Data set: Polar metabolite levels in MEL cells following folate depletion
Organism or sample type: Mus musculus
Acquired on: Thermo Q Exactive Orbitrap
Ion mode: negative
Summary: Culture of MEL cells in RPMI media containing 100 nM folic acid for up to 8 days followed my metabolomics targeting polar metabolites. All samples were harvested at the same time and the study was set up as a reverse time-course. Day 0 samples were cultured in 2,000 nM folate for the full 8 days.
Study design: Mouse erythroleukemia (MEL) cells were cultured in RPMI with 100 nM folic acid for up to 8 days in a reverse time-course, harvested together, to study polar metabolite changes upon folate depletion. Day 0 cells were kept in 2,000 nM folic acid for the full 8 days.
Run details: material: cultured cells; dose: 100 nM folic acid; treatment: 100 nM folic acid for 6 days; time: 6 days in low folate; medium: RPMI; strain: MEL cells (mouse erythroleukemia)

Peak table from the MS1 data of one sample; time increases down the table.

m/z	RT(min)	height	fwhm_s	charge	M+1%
71.014	6.46	3.8e5	29	-	-
307.049	6.46	2.0e5	29	-	-
188.046	6.46	1.1e5	38	-	-
100.041	6.46	6.8e4	30	-	-
405.030	6.46	6.2e4	36	-	-
384.983	6.46	5.5e4	26	-	-
113.013	6.46	5.4e4	12	-	-
346.043	6.46	4.2e4	12	-	-
190.950	6.46	3.0e4	25	-	-
255.013	6.49	2.5e5	72	-	-
178.044	6.49	1.1e5	67	-	-
149.047	6.49	1.1e5	20	-	-
192.040	6.49	8.0e4	23	-	-
325.019	6.49	6.1e4	22	-	-
208.047	6.49	5.8e4	45	-	-
195.995	6.49	5.0e4	35	-	-
129.068	6.49	4.6e4	28	-	-
136.992	6.49	4.4e4	59	-	-
145.003	6.49	4.2e4	37	-	-
140.966	6.49	3.3e4	38	-	-
216.033	6.49	2.6e4	22	-	-
191.029	6.51	1.3e5	30	-	-
390.983	6.51	9.0e4	55	-	-
408.061	6.51	8.3e4	26	-	-
354.961	6.51	6.8e4	33	-	-
156.944	6.51	6.5e4	31	-	-
129.059	6.51	5.4e4	10	-	-
269.213	6.51	5.4e4	32	-	-
211.009	6.51	4.4e4	12	-	-
192.999	6.51	4.3e4	22	-	-
123.057	6.51	4.2e4	25	-	-
389.987	6.51	3.5e4	19	-	-
164.072	6.51	2.9e4	32	-	-
167.108	6.51	2.5e4	14	-	-
103.004	6.53	1.0e5	32	-	-
115.021	6.53	8.3e4	46	-	-
280.105	6.53	6.3e4	19	-	-
352.214	6.53	4.4e4	42	-	-
105.936	6.53	4.3e4	28	-	-
211.098	6.53	3.9e4	28	-	-
